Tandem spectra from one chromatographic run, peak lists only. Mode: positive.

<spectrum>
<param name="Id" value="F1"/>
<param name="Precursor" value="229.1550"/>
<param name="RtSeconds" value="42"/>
<mz_values>84.0790 86.0995 116.0704 120.0996 163.9442 183.1459 186.9625 187.1786 204.9590 214.0226 214.0691 216.0435 218.0771 229.1569</mz_values>
<intensity_values>991 1548 1733 1114 1424 1022 1393 1022 1022 1083 1332 1269 1238 9999</intensity_values>
</spectrum>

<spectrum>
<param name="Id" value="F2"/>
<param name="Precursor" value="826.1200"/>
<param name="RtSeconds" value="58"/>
<mz_values>146.0624 188.0707 205.0980 239.0177 331.9487 393.9883 424.4541 460.9065 540.0236 621.9502 622.0310 622.1194 623.0353 663.5797</mz_values>
<intensity_values>892 1921 2132 680 484 620 499 469 605 1044 9999 575 1573 545</intensity_values>
</spectrum>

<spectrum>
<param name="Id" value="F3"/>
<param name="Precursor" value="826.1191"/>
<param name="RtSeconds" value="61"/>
<mz_values>118.0632 188.0737 189.0716 205.0987 244.9276 259.9681 393.9784 455.9919 540.0035 608.9511 622.0274 623.0297 624.0354 749.5110</mz_values>
<intensity_values>795 1255 857 2008 669 711 837 1088 1109 857 9999 2678 1339 732</intensity_values>
</spectrum>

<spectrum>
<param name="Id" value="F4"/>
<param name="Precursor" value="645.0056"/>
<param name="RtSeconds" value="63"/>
<mz_values>119.0846 208.9857 294.9423 312.0509 375.1330 390.0524 416.2083 422.8470 456.3752 523.4136 533.4966 573.9472 591.1865 645.0095</mz_values>
<intensity_values>5918 6124 6124 5306 7146 7146 6327 5715 7146 5306 6124 6327 6534 9999</intensity_values>
</spectrum>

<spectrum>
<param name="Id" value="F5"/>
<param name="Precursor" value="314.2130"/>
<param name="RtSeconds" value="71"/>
<mz_values>85.0277 105.0355 116.0661 131.0844 135.0818 149.0605 150.0621 157.1059 158.0132 179.0359 202.1271 247.0123 248.9088 295.1139</mz_values>
<intensity_values>831 914 1080 693 609 9999 886 609 942 720 637 665 637 776</intensity_values>
</spectrum>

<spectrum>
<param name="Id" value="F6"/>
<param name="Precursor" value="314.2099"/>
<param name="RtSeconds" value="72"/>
<mz_values>102.0602 105.0345 116.0728 118.0670 118.9443 149.0600 151.0664 171.1458 199.1441 208.1554 214.1276 266.1888 279.7049 305.1205</mz_values>
<intensity_values>845 918 2149 966 724 9999 724 1087 676 870 797 797 918 724</intensity_values>
</spectrum>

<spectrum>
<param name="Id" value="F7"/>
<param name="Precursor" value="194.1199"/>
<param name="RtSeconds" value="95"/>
<mz_values>135.0445 172.9323 178.9276 180.9119 194.1190</mz_values>
<intensity_values>3437 868 903 1077 9999</intensity_values>
</spectrum>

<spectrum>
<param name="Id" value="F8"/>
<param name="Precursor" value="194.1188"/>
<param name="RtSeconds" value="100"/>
<mz_values>86.0944 88.0414 122.0586 135.0470 142.9683 153.0735 155.9595 179.9752 194.1196</mz_values>
<intensity_values>581 936 839 2773 742 774 613 1032 9999</intensity_values>
</spectrum>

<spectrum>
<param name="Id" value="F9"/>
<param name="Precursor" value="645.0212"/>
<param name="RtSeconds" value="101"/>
<mz_values>115.0925 201.0042 293.8696 309.0328 340.3006 388.9451 395.9541 456.9714 509.3761 512.1337 558.8099 585.6332 602.8620 645.0186</mz_values>
<intensity_values>3447 3333 3906 3217 3217 3103 3447 3561 3447 4138 3792 3217 3447 9999</intensity_values>
</spectrum>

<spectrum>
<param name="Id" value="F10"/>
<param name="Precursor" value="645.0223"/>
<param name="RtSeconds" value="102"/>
<mz_values>293.2042 332.0823 376.8958 381.9769 418.2943 426.7971 448.7275 465.9919 510.3711 513.1176 585.8860 594.1570 598.2255 645.0150</mz_values>
<intensity_values>3930 2978 3334 4048 3096 4644 3216 5120 5120 4048 2858 3096 3216 9999</intensity_values>
</spectrum>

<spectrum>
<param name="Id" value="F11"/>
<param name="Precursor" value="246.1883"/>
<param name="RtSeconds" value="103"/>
<mz_values>85.0293 86.0965 133.1116 141.1035 160.0062 167.0278 171.0072 182.1076 200.2010 201.1306 207.9318 225.0952 227.1110 230.8609</mz_values>
<intensity_values>490 9999 490 588 515 588 637 882 613 564 686 539 784 784</intensity_values>
</spectrum>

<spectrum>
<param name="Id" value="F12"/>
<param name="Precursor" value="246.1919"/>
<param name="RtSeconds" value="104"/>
<mz_values>85.0265 86.0661 86.0961 87.0983 132.1056 156.0804 158.9965 189.0106 193.0578 199.1766 200.1867 209.9146 220.9198 232.1039</mz_values>
<intensity_values>476 460 9999 1079 841 444 635 444 555 587 476 476 492 524</intensity_values>
</spectrum>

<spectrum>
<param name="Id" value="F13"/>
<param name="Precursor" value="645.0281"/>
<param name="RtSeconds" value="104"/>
<mz_values>267.9780 391.4821 393.0523 412.0845 444.4732 471.9463 506.9552 522.1879 532.1437 537.8648 538.1258 550.4801 551.0961 642.0277</mz_values>
<intensity_values>6572 9426 7999 6853 8286 7140 7140 9999 7140 9426 7713 7999 6853 9426</intensity_values>
</spectrum>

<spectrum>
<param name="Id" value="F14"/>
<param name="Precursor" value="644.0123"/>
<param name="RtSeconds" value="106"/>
<mz_values>169.0485 197.9956 308.0319 405.1203 428.0859 428.8842 449.1260 452.9815 476.2462 493.1200 498.1891 527.0658 541.4268 644.0082</mz_values>
<intensity_values>877 818 965 965 1199 848 1082 965 848 936 1374 1053 848 9999</intensity_values>
</spectrum>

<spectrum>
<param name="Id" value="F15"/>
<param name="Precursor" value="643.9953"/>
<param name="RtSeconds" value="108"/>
<mz_values>186.0822 201.1264 215.1318 230.1132 266.9214 308.9988 399.1176 432.9680 445.5426 506.5754 524.8722 583.9691 595.9669 596.2949</mz_values>
<intensity_values>8378 8110 7568 7836 7299 7568 7568 7568 9731 8652 9999 8652 9999 9189</intensity_values>
</spectrum>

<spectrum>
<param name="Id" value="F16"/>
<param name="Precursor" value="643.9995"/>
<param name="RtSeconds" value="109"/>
<mz_values>165.1036 191.0444 309.3644 332.7435 364.8589 417.0971 452.9510 490.8923 493.6615 496.9869 499.6566 522.7352 543.5249 573.4446</mz_values>
<intensity_values>6827 6344 7316 9999 6827 7072 8782 7805 9027 8782 9999 7805 6588 7072</intensity_values>
</spectrum>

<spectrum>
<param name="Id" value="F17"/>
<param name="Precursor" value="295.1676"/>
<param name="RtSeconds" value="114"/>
<mz_values>86.0992 119.0493 121.0677 128.0835 132.1034 136.0756 143.1193 147.0398 166.0845 171.1063 199.1076 270.0764 275.0288 295.1646</mz_values>
<intensity_values>1323 545 1186 798 817 9999 914 525 1031 1089 1673 681 662 2878</intensity_values>
</spectrum>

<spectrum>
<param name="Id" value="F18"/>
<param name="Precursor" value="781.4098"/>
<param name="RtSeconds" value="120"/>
<mz_values>115.0914 171.1133 181.0985 187.1088 188.1089 199.1068 200.1129 239.0953 355.1991 367.1950 368.2040 553.3029 554.3012 781.4133</mz_values>
<intensity_values>545 1675 971 4677 1060 1626 515 436 1467 1615 1001 2170 595 9999</intensity_values>
</spectrum>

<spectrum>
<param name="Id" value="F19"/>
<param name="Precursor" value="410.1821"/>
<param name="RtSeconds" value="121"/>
<mz_values>140.0385 173.1003 199.0823 238.0456 253.0314 254.9622 272.1743 274.1204 310.0897 351.1397 356.1535 388.1676 389.1801 410.1824</mz_values>
<intensity_values>413 470 612 527 442 456 1083 912 427 541 499 755 427 9999</intensity_values>
</spectrum>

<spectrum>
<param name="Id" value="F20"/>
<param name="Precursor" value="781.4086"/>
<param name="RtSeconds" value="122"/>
<mz_values>171.1140 181.0971 187.1068 199.1078 229.1220 258.1411 355.1990 356.1896 367.1972 486.2179 535.2867 553.3007 682.3442 781.4074</mz_values>
<intensity_values>641 541 2607 778 765 404 1139 423 1151 547 554 1238 423 9999</intensity_values>
</spectrum>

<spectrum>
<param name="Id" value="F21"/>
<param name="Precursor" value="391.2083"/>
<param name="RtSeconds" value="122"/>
<mz_values>141.1018 169.0945 181.0977 187.1082 199.1058 222.9421 227.1287 229.1201 278.1478 298.1554 313.1938 367.2000 383.3438 385.1020</mz_values>
<intensity_values>1020 1252 1145 9999 1323 644 698 3203 1467 751 1269 3703 680 715</intensity_values>
</spectrum>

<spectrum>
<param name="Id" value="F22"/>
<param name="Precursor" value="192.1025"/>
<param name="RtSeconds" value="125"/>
<mz_values>130.0628 134.0609 135.0435 140.0327 146.0279 146.0551 149.0764 151.0929 167.9768 170.9693 172.9709 176.0992 181.0368 192.1005</mz_values>
<intensity_values>430 547 1152 684 527 371 918 391 703 488 723 449 352 9999</intensity_values>
</spectrum>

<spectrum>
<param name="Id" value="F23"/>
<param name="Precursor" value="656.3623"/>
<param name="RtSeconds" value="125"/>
<mz_values>171.1105 183.1096 186.0786 191.1024 199.1072 204.0855 288.1543 314.1713 325.1875 385.2107 386.2102 486.2545 617.6413 656.3569</mz_values>
<intensity_values>1141 809 975 630 701 690 1926 606 809 4792 1545 904 583 9999</intensity_values>
</spectrum>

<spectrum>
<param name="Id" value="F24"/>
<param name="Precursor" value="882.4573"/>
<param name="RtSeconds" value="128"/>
<mz_values>181.1007 187.1059 204.0881 209.0909 296.1600 331.1634 355.2063 367.1986 553.2913 554.2994 633.3541 696.3483 758.8809 882.4600</mz_values>
<intensity_values>1152 1522 782 967 864 905 1193 1728 885 1008 1008 823 1070 9999</intensity_values>
</spectrum>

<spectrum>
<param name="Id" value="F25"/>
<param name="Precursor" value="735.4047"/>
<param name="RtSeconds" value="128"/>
<mz_values>169.0993 194.1031 266.1564 274.1360 275.0924 290.7623 365.2174 371.1927 372.2076 527.7977 565.4135 575.1932 603.8713 735.4094</mz_values>
<intensity_values>1133 881 1864 3174 1209 856 2065 9999 1914 983 1033 856 957 8261</intensity_values>
</spectrum>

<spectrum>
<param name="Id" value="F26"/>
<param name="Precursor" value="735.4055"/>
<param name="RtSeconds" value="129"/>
<mz_values>126.0527 141.1035 167.1208 169.0958 266.1512 274.1410 275.1338 294.1759 337.2243 371.1964 372.1908 664.3705 671.8498 735.4032</mz_values>
<intensity_values>588 608 493 944 1521 724 472 483 839 5561 1175 493 503 9999</intensity_values>
</spectrum>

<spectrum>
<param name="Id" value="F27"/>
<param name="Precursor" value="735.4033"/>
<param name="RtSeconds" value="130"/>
<mz_values>169.0983 171.1108 195.1142 204.0939 266.1511 274.1408 294.1825 314.1695 365.2251 371.1909 372.1990 565.9390 664.3692 735.4025</mz_values>
<intensity_values>889 393 521 673 1122 914 737 345 922 4736 1089 425 625 9999</intensity_values>
</spectrum>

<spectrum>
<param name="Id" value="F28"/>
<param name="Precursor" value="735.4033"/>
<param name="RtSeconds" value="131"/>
<mz_values>169.0959 171.1208 177.0868 199.1091 204.0874 266.1472 274.1405 294.1817 337.2260 365.2180 371.1936 372.1925 732.3269 735.4058</mz_values>
<intensity_values>1450 570 596 699 596 997 2345 868 958 1593 9442 1814 622 9999</intensity_values>
</spectrum>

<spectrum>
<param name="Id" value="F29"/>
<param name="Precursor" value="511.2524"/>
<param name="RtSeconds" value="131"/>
<mz_values>126.0532 138.0520 143.1177 144.0647 146.0680 168.0690 171.1069 186.0769 204.0875 205.0870 288.1602 385.2124 402.3042 486.2582</mz_values>
<intensity_values>5263 2881 2020 2749 1457 1722 1556 9403 5991 1688 1655 9999 1457 1987</intensity_values>
</spectrum>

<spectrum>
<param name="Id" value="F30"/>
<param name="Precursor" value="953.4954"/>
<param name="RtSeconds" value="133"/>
<mz_values>171.1137 187.1060 252.1385 278.1461 298.1369 328.1601 355.1963 356.1996 367.1999 368.2281 371.1986 553.2997 767.3968 953.4958</mz_values>
<intensity_values>1241 4921 1042 909 1086 931 2861 1263 1950 1108 1529 3347 1175 9999</intensity_values>
</spectrum>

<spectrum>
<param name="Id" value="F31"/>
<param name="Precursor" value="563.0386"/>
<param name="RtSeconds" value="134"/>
<mz_values>271.0369 293.0150 294.0156 295.0142 295.0868 311.0240 334.0401 433.0443 480.1609 490.9925 505.0606 543.1343</mz_values>
<intensity_values>381 9999 1193 854 261 1108 261 247 254 205 219 303</intensity_values>
</spectrum>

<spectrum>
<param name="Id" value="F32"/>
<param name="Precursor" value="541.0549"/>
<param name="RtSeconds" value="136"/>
<mz_values>156.0113 271.0309 272.0366 288.0140 329.0333 345.0156 387.2091 387.9803 389.8032 395.2981 422.7948 434.0345 441.2249 509.0046</mz_values>
<intensity_values>7045 9999 1505 966 881 881 881 881 852 1221 909 1164 852 966</intensity_values>
</spectrum>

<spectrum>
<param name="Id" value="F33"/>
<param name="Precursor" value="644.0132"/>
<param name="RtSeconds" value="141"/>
<mz_values>168.0561 215.1401 324.8914 328.1354 381.6983 405.7424 434.1152 443.1396 498.4282 533.4282 564.4409 602.0415 626.4826 644.0088</mz_values>
<intensity_values>840 1069 916 1196 1094 1119 865 788 865 1043 1094 1018 840 9999</intensity_values>
</spectrum>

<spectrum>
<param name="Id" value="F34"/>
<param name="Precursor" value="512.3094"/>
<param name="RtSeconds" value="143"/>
<mz_values>116.0732 138.0546 169.1362 189.0797 199.1108 204.0953 207.1153 280.1665 296.1930 298.1762 397.2480 450.1533 470.4472 512.3106</mz_values>
<intensity_values>978 935 1326 804 4108 956 913 1434 1130 4196 6806 978 826 9999</intensity_values>
</spectrum>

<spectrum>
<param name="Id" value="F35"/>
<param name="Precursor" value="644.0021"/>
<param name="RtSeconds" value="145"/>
<mz_values>168.0636 215.1387 342.9543 381.1307 384.9495 445.2360 456.5385 466.4768 469.0026 523.7611 568.2579 568.5984 574.5660 602.0198</mz_values>
<intensity_values>6538 7113 6538 7113 6153 5959 6153 7692 9999 6922 7307 6153 7307 6344</intensity_values>
</spectrum>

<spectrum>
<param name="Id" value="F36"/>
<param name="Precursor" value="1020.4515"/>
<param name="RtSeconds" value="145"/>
<mz_values>126.0539 155.0853 204.0873 213.1247 270.1498 302.1362 371.1947 372.1979 390.7318 402.1793 671.2930 672.3345 874.3992 1020.4534</mz_values>
<intensity_values>1537 881 1174 4231 1001 846 1916 1070 915 1122 1882 1157 1520 9999</intensity_values>
</spectrum>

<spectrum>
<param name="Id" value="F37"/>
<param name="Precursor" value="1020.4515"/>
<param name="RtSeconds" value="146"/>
<mz_values>126.0561 138.0524 204.0886 213.1234 270.1436 301.1295 371.1891 394.1792 402.1753 662.2802 671.3138 874.3986 876.4142 1020.4481</mz_values>
<intensity_values>607 598 1009 5234 536 1152 1446 536 518 527 1446 2553 580 9999</intensity_values>
</spectrum>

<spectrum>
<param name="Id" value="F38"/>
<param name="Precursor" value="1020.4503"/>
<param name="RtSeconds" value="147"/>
<mz_values>126.0561 130.0687 169.0753 213.1243 270.1465 273.1253 284.1111 301.1254 371.1947 459.2090 671.3151 874.3943 875.3820 1020.4569</mz_values>
<intensity_values>801 683 683 6772 1178 742 1107 907 1225 707 1861 2827 1072 9999</intensity_values>
</spectrum>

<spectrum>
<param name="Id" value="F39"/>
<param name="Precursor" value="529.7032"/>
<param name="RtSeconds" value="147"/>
<mz_values>279.0699 312.3217 348.1310 396.6532 408.6536 437.1104 456.6771 457.1753 457.6765 458.2046 459.9656 460.8961 482.0803 513.6877</mz_values>
<intensity_values>1380 1380 1380 1681 1337 1380 9999 5906 2716 1940 1380 1293 1380 1984</intensity_values>
</spectrum>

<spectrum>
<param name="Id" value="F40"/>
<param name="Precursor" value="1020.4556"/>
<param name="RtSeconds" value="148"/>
<mz_values>204.0926 213.1224 214.1317 270.1267 301.1277 459.2113 504.2175 605.2545 671.3166 671.3413 672.3323 874.3987 875.3936 1020.4491</mz_values>
<intensity_values>1130 3415 1970 840 1446 799 909 1143 1033 1171 978 3374 1074 9999</intensity_values>
</spectrum>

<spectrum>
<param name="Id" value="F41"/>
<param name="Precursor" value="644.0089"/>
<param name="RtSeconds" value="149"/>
<mz_values>139.0557 156.0719 167.0188 173.0585 183.1495 238.0912 384.9446 456.6836 500.2847 575.3106 582.3111 635.8925 641.0003 644.0059</mz_values>
<intensity_values>931 1141 1021 931 1921 1111 1021 1021 1111 1111 1321 1201 1592 9999</intensity_values>
</spectrum>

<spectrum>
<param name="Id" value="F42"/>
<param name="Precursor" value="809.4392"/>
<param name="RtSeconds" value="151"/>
<mz_values>181.0969 185.0433 199.1167 215.1392 216.1417 296.1432 323.1800 367.1962 383.2305 562.4366 581.3294 599.7946 677.0625 809.4400</mz_values>
<intensity_values>1201 1351 1682 4023 1411 1411 1291 3784 1921 1532 1321 1141 1231 9999</intensity_values>
</spectrum>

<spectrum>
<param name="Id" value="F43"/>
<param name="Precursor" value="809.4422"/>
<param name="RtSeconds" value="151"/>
<mz_values>138.0577 169.0949 171.1095 215.1392 229.1189 367.1934 383.2341 397.1989 427.2263 573.0941 581.3544 582.3331 690.6744 809.4362</mz_values>
<intensity_values>1313 959 934 7802 1010 2121 2096 1061 1035 934 1793 1262 985 9999</intensity_values>
</spectrum>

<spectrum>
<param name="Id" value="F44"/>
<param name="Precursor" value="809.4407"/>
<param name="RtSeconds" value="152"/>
<mz_values>199.1255 215.1445 367.1999 368.2040 383.2328 384.2416 478.2374 508.7220 536.6802 581.3139 582.3187 619.3688 678.1810 809.4448</mz_values>
<intensity_values>1455 5727 2605 1182 3000 2212 1576 1273 1243 2121 1363 1091 1302 9999</intensity_values>
</spectrum>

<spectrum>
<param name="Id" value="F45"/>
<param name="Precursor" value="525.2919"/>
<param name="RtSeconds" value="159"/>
<mz_values>166.0498 183.1533 203.1009 266.8753 342.2041 364.0983 438.9395 449.4222 452.8426 452.9712 486.9054 522.2824 522.7488 525.2902</mz_values>
<intensity_values>1053 1286 1725 1316 2251 965 1023 906 965 1053 936 877 1169 9999</intensity_values>
</spectrum>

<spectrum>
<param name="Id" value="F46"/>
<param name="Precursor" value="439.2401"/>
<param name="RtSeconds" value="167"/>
<mz_values>86.0971 129.1340 147.0441 148.0559 195.1861 204.1023 221.1324 229.1575 275.1743 292.2044 293.2053 317.0608 421.2156 439.2443</mz_values>
<intensity_values>711 711 9999 1046 857 5375 711 1130 983 4016 1088 837 795 2697</intensity_values>
</spectrum>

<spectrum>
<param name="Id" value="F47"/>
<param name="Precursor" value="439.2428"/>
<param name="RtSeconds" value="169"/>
<mz_values>86.0959 136.0789 147.0453 204.0974 229.1563 242.0765 274.1887 274.9858 275.1935 292.1980 362.1904 420.1299 423.7776 439.2410</mz_values>
<intensity_values>2892 3141 3719 4957 3058 2562 3801 2892 2727 9999 3058 2892 2892 4627</intensity_values>
</spectrum>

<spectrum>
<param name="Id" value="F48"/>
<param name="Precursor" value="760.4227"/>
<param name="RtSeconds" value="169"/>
<mz_values>93.1027 140.0692 169.1327 197.1310 198.1295 217.1232 218.1168 274.0800 292.1016 296.1946 512.3254 544.3179 545.3146 760.4240</mz_values>
<intensity_values>1147 1529 1803 2541 2405 3935 1229 1311 1803 3059 1229 2376 2541 9999</intensity_values>
</spectrum>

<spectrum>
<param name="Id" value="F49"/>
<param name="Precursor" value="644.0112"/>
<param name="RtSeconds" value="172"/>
<mz_values>186.0701 204.0882 229.1562 432.4955 438.9490 492.2227 494.4033 536.0986 538.9611 549.5362 569.7218 631.3023 640.9853 644.0128</mz_values>
<intensity_values>940 1175 809 1044 835 914 992 1097 783 940 940 783 835 9999</intensity_values>
</spectrum>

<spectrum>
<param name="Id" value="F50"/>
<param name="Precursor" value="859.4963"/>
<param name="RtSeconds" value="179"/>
<mz_values>169.1007 169.1304 197.1338 217.1221 219.1500 247.1439 543.3376 544.3132 643.3812 644.3674 736.3520 802.4861 841.4578 859.4918</mz_values>
<intensity_values>1126 1950 2142 1593 1208 2115 1126 1181 4204 1153 1208 1263 1456 9999</intensity_values>
</spectrum>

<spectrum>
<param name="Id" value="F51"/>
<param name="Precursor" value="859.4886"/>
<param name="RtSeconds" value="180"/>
<mz_values>169.1336 197.1292 217.1174 219.1480 247.1445 296.1967 297.2025 365.2348 397.2589 544.3087 625.3724 643.3858 644.3829 859.4961</mz_values>
<intensity_values>1639 2610 1760 1047 804 2170 895 713 622 1260 1123 1927 834 9999</intensity_values>
</spectrum>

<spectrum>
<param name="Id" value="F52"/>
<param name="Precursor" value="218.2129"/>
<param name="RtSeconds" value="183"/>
<mz_values>83.0227 105.0022 131.0104 139.0701 157.0687 172.0925 195.1688 195.9611 200.9883 204.0546 204.1189 207.0650 215.0274 218.2129</mz_values>
<intensity_values>839 742 1032 903 1097 871 1290 903 839 1032 903 1032 2064 9999</intensity_values>
</spectrum>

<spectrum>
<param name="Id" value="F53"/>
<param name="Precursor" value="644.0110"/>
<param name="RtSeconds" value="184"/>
<mz_values>159.0067 283.3076 344.9034 441.1673 444.1287 458.1378 471.5223 500.7376 504.8199 518.0535 561.3555 626.0641 641.6857 644.0096</mz_values>
<intensity_values>931 1081 961 961 961 961 991 991 931 931 1021 961 991 9999</intensity_values>
</spectrum>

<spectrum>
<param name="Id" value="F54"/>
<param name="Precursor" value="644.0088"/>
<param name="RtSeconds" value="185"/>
<mz_values>185.0711 327.0527 350.9006 353.3936 373.9623 376.4174 379.1421 397.3808 445.1731 464.0764 522.6872 545.8161 557.3549 644.0123</mz_values>
<intensity_values>1168 1168 1203 1100 1203 1134 1065 1478 1100 1100 1889 1065 1100 9999</intensity_values>
</spectrum>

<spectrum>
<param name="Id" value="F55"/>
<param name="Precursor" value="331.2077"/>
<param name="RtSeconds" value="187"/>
<mz_values>149.0624 161.1061 188.0921 205.0443 215.0985 256.9756 263.2939 277.9466 286.0614 307.0875 319.6550 328.0819 329.1981 331.2101</mz_values>
<intensity_values>1523 437 528 543 513 483 498 467 483 467 528 467 1433 9999</intensity_values>
</spectrum>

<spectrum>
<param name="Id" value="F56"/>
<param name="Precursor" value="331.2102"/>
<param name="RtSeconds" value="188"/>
<mz_values>110.0643 130.0661 149.0593 216.9870 244.0273 249.0614 263.0910 273.0674 275.9955 286.9221 290.2681 312.1354 329.1954 331.2082</mz_values>
<intensity_values>428 414 857 400 629 457 486 443 386 486 386 371 1728 9999</intensity_values>
</spectrum>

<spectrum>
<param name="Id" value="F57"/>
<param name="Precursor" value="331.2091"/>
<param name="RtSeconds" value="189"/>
<mz_values>149.0587 185.0856 203.9669 219.0699 229.1257 294.0635 300.9877 301.0342 310.9049 317.9160 327.8103 329.1572 329.1945 331.2086</mz_values>
<intensity_values>532 211 204 189 219 233 197 204 255 211 226 270 1523 9999</intensity_values>
</spectrum>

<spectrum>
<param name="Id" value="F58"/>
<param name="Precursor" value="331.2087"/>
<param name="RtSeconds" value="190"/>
<mz_values>97.1025 129.1047 143.0207 149.0588 162.0592 239.1662 251.0789 258.0156 265.8979 290.0369 329.1418 329.1901 329.2334 331.2083</mz_values>
<intensity_values>173 141 146 654 173 178 193 193 141 235 146 1045 240 9999</intensity_values>
</spectrum>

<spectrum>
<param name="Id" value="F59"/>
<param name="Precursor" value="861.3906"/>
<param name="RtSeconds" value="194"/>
<mz_values>130.0628 159.0941 225.1689 301.1299 366.1550 380.1724 422.2038 505.1987 735.8111 752.5893 827.1370 841.8336 856.6467 861.3924</mz_values>
<intensity_values>568 814 952 538 707 553 584 630 538 553 553 691 553 9999</intensity_values>
</spectrum>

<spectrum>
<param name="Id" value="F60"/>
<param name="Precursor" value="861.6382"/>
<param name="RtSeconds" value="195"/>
<mz_values>130.0642 136.0767 159.0905 187.0786 204.0887 279.1568 511.5776 535.2855 625.0328 724.1226 751.2036 752.9548 763.3067 861.6435</mz_values>
<intensity_values>1551 690 1164 632 690 618 517 560 632 532 575 589 589 9999</intensity_values>
</spectrum>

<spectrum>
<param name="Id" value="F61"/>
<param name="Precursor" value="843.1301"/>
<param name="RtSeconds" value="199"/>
<mz_values>126.0636 159.0924 216.1015 226.1286 412.9496 462.0988 531.0406 652.5466 707.2196 815.0772 817.8759 834.4620 839.9166 843.1258</mz_values>
<intensity_values>1233 1335 1233 1574 1233 1233 1438 1678 1506 1438 1678 1267 1335 9999</intensity_values>
</spectrum>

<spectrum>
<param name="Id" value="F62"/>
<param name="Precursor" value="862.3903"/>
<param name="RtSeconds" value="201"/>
<mz_values>136.0742 159.0936 210.1108 261.1190 309.1371 521.3322 764.4081 808.7119 846.6259 850.3815 850.9842 854.1719 860.8803 862.3813</mz_values>
<intensity_values>2812 4088 1154 986 1514 1010 1010 1034 1058 1250 1081 1058 9999 3606</intensity_values>
</spectrum>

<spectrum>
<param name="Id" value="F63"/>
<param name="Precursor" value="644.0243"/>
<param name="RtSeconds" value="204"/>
<mz_values>205.1259 220.0547 268.0113 314.1944 351.3745 372.8469 422.9682 449.0969 472.9128 519.3163 524.9958 579.0685 626.3765 644.0160</mz_values>
<intensity_values>1007 1180 1528 1007 1111 937 937 1493 1077 1632 1459 1042 1632 9999</intensity_values>
</spectrum>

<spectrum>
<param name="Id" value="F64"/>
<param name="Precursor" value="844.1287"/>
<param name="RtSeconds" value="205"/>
<mz_values>175.0391 197.0694 300.1739 304.0396 601.3938 710.6677 781.0469 796.6376 815.3705 820.9852 832.8687 834.8745 839.0450 844.1309</mz_values>
<intensity_values>932 1010 1476 1088 1114 1036 958 1243 1683 958 1270 1787 906 9999</intensity_values>
</spectrum>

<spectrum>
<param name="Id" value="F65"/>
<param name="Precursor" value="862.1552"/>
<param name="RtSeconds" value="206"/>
<mz_values>86.0961 120.0790 136.0777 137.0727 144.0840 159.0907 170.0608 192.1277 577.1432 756.5963 764.3478 853.8746 857.1774 862.1436</mz_values>
<intensity_values>2789 4624 5918 3060 2652 6256 3538 2856 2720 3605 2652 2924 2652 9999</intensity_values>
</spectrum>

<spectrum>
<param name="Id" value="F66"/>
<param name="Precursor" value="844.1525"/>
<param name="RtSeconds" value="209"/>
<mz_values>83.0235 120.0738 136.0767 139.0481 151.0832 159.0732 159.0931 170.0578 216.0700 672.3669 757.0692 795.8434 839.9020 842.6105</mz_values>
<intensity_values>5074 5230 9999 5074 5538 6767 6307 5538 6767 6307 5842 5382 5842 5230</intensity_values>
</spectrum>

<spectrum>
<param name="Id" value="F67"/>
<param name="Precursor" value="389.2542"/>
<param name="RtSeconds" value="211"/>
<mz_values>95.9604 109.0995 129.1055 149.0549 149.0703 175.0345 193.0643 227.0053 264.9723 266.9581 311.9619 344.0226 347.1248 389.2498</mz_values>
<intensity_values>954 769 769 892 954 769 800 1169 769 862 800 923 862 9999</intensity_values>
</spectrum>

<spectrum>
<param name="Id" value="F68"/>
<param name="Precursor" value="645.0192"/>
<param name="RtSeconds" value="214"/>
<mz_values>133.0912 182.0601 212.1405 253.2131 271.1607 337.0986 376.2472 413.3045 429.1531 496.9626 519.0286 534.7881 566.4918 645.0120</mz_values>
<intensity_values>7583 5344 5689 6378 5344 6723 6034 6723 6549 6204 9999 6034 5515 8102</intensity_values>
</spectrum>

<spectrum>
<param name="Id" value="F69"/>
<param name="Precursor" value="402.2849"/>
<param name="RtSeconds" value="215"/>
<mz_values>97.0981 130.0841 163.0767 163.1519 195.1173 245.9360 267.9037 287.9170 296.9149 329.6923 338.9102 340.9965 400.2250 402.2843</mz_values>
<intensity_values>1097 1161 1225 1161 968 1129 1129 1161 1000 968 1064 1225 1032 9999</intensity_values>
</spectrum>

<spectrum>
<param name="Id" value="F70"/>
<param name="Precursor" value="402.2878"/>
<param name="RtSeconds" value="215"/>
<mz_values>87.0578 88.0417 97.0697 143.0036 159.1189 163.1493 206.1418 303.9651 307.9940 340.8270 356.6617 364.8455 399.3036 402.2852</mz_values>
<intensity_values>774 685 612 630 685 1189 919 594 721 576 576 738 594 9999</intensity_values>
</spectrum>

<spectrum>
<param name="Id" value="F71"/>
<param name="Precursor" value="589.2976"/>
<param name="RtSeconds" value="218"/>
<mz_values>164.0710 168.1115 225.1361 283.1486 313.1471 343.0003 343.1652 344.1685 491.0051 497.5146 526.6625 546.2178 587.2949 589.2968</mz_values>
<intensity_values>856 685 707 1092 814 771 9999 3169 643 728 643 685 749 4689</intensity_values>
</spectrum>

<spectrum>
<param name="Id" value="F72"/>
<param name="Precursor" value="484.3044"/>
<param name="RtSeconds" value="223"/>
<mz_values>99.9884 137.0600 177.0556 182.1622 227.1448 275.9637 300.1299 337.1631 373.2051 422.7189 425.8819 426.1009 463.1385 484.3049</mz_values>
<intensity_values>1049 1016 1016 918 853 1082 1279 1377 1573 1016 1016 984 918 9999</intensity_values>
</spectrum>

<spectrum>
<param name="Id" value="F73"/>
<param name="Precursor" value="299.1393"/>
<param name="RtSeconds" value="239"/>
<mz_values>85.1032 101.0600 110.0676 165.0941 189.1145 198.1453 219.0407 225.0984 271.1437 284.1152 286.1598 296.9792 297.1432 299.1428</mz_values>
<intensity_values>712 814 687 738 763 712 788 1247 1501 738 712 712 814 9999</intensity_values>
</spectrum>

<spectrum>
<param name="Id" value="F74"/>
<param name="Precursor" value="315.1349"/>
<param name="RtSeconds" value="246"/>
<mz_values>76.0372 85.0295 114.1291 121.1038 149.0589 150.0652 172.0331 189.1002 201.1191 227.1183 231.0975 256.0972 281.0755 315.1365</mz_values>
<intensity_values>1250 2347 7008 1136 9999 1098 1363 1288 1590 1401 1060 1212 1098 8520</intensity_values>
</spectrum>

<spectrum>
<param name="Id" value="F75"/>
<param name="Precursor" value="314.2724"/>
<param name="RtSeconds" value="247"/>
<mz_values>85.0271 105.0329 114.1261 135.1178 141.0826 149.0371 149.0602 158.9970 163.0900 201.1687 253.1432 286.0959 290.9692 314.2723</mz_values>
<intensity_values>3071 1503 1797 948 1013 980 9999 1601 915 1013 915 1177 850 2484</intensity_values>
</spectrum>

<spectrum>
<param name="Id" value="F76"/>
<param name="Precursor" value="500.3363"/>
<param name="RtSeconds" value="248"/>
<mz_values>162.1165 216.1806 227.0611 250.1840 330.9301 359.2002 360.2580 402.4218 409.1536 440.3744 459.3011 465.9338 498.3614 500.3383</mz_values>
<intensity_values>1313 1037 1106 876 737 622 829 691 691 668 876 668 714 9999</intensity_values>
</spectrum>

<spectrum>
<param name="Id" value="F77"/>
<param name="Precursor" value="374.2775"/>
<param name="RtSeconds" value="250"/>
<mz_values>119.0846 145.0954 147.1148 159.1154 173.1320 175.1507 211.1492 247.1700 248.1731 337.2495 355.2177 355.2646 356.2670 357.2689</mz_values>
<intensity_values>1119 934 934 1855 1162 963 1402 2451 934 1261 921 9999 1686 850</intensity_values>
</spectrum>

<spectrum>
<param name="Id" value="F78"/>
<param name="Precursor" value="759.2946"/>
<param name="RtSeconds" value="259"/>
<mz_values>198.9291 238.1140 284.1263 297.1207 298.1175 302.1345 395.0143 495.1807 499.0183 523.2194 553.4064 583.2554 584.2565 759.2861</mz_values>
<intensity_values>1250 1858 1115 4965 1182 1385 1149 1216 1182 1182 1182 5947 4021 9999</intensity_values>
</spectrum>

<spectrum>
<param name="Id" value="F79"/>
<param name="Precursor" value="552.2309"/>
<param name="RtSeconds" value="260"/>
<mz_values>158.0247 395.2086 396.2442 413.2359 414.2392 431.1512 431.2495 493.1930 494.2026 511.2039 529.2151 530.2183 531.2170 552.2227</mz_values>
<intensity_values>989 1349 1146 3864 1910 854 1438 3281 2090 3842 9999 1910 2517 1078</intensity_values>
</spectrum>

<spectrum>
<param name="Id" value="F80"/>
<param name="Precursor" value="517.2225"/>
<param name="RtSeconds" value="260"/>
<mz_values>142.9396 143.9411 160.9494 192.0146 201.0108 245.0313 250.1834 277.1144 426.6676 509.0754 509.7173 511.2925 514.3873 517.2219</mz_values>
<intensity_values>9999 1021 1501 991 871 991 931 871 1471 901 871 931 1021 6367</intensity_values>
</spectrum>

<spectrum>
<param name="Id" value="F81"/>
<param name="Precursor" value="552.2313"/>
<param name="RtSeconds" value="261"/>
<mz_values>395.2248 396.2273 413.2382 414.2463 431.2495 432.2470 493.1925 511.2019 512.2032 529.1621 529.2143 530.2204 531.2168 547.2311</mz_values>
<intensity_values>1850 992 4321 956 1452 496 1744 1719 877 709 9999 2719 717 691</intensity_values>
</spectrum>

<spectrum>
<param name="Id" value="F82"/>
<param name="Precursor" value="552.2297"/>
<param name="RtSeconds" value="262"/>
<mz_values>201.1710 251.0976 395.2242 413.2368 414.2381 431.2481 449.2576 493.1945 494.1964 511.2049 512.2098 529.2146 530.2132 531.2146</mz_values>
<intensity_values>793 1027 2197 3266 1363 1770 620 2868 1109 3225 2014 9999 1770 773</intensity_values>
</spectrum>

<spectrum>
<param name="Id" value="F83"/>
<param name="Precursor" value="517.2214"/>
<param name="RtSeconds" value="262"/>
<mz_values>108.0899 121.1019 142.9404 143.9358 160.9543 161.1256 177.9928 229.1504 257.1152 285.1680 450.1546 455.0851 491.9273 517.2220</mz_values>
<intensity_values>842 665 9999 754 1774 1153 621 710 953 798 687 887 998 6406</intensity_values>
</spectrum>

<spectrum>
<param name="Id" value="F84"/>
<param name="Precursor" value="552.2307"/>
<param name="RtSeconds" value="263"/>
<mz_values>395.2237 396.2260 413.2383 414.2376 431.2458 432.2563 449.2578 493.1910 494.1915 511.2011 512.2087 529.2152 530.2213 531.2174</mz_values>
<intensity_values>2702 935 4328 1413 1304 793 471 1815 990 1877 1477 9999 1728 707</intensity_values>
</spectrum>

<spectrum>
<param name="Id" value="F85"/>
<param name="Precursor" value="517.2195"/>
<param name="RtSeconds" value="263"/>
<mz_values>119.0846 142.9089 142.9381 160.9518 192.8810 264.1998 277.9546 357.2721 368.9991 413.2489 416.3128 426.7424 429.0690 517.2194</mz_values>
<intensity_values>770 514 9999 908 565 531 548 548 496 514 805 702 531 4709</intensity_values>
</spectrum>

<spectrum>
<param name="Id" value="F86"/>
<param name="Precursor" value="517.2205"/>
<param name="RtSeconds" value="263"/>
<mz_values>142.9384 159.1231 160.9523 197.0608 201.1674 209.1103 211.1218 263.1060 412.3808 461.0183 490.1121 500.0369 506.7965 517.2181</mz_values>
<intensity_values>8339 721 1092 677 699 699 677 655 786 1026 983 655 721 9999</intensity_values>
</spectrum>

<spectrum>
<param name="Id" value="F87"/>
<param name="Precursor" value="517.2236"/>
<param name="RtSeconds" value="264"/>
<mz_values>113.1009 142.9393 144.9352 160.9476 163.1469 229.1594 293.0930 300.1521 323.1277 346.1305 351.2447 412.0300 419.3353 517.2195</mz_values>
<intensity_values>571 9999 519 1799 484 674 588 502 640 674 502 519 623 8354</intensity_values>
</spectrum>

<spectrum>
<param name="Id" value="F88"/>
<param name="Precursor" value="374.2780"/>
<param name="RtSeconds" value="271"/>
<mz_values>145.1011 147.1180 159.1166 161.1325 171.1182 199.1495 213.1644 239.1797 245.1542 247.1699 337.2529 355.2636 356.2672 374.2779</mz_values>
<intensity_values>492 628 605 402 482 440 643 572 690 680 580 9999 3003 2302</intensity_values>
</spectrum>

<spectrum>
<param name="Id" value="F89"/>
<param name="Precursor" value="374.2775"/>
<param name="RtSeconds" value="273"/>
<mz_values>145.1020 159.1176 185.1336 199.1488 213.1648 227.1813 239.1811 245.1544 254.2046 337.2531 355.2636 356.2676 357.2701 374.2771</mz_values>
<intensity_values>499 564 386 544 638 337 846 665 539 557 9999 2788 316 936</intensity_values>
</spectrum>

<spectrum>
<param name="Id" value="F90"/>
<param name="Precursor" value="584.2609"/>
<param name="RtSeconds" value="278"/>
<mz_values>167.0715 199.0222 209.1330 237.1009 254.1479 279.1240 297.1240 299.1370 302.1589 321.7828 344.1544 465.2497 523.9827 584.2548</mz_values>
<intensity_values>1880 3317 1679 2479 2040 1480 9478 1839 1839 2319 1839 1520 1839 9999</intensity_values>
</spectrum>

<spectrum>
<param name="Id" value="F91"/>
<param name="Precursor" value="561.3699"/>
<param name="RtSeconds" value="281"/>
<mz_values>134.1049 141.0208 149.9071 173.1326 189.1621 233.0923 255.2171 276.2119 303.0158 367.3373 399.7544 454.3161 555.4974 561.3644</mz_values>
<intensity_values>1041 1243 1069 1618 1705 1098 1069 1329 954 2168 983 1098 983 9999</intensity_values>
</spectrum>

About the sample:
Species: Homo sapiens
Acquired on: impact
Clinical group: healthy
Material: feces
Method: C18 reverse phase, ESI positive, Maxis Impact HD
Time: day 6
Extract: ethanol-water (9:1)
Data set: Malawi Legume Study
Tags: Stool, metabolomics
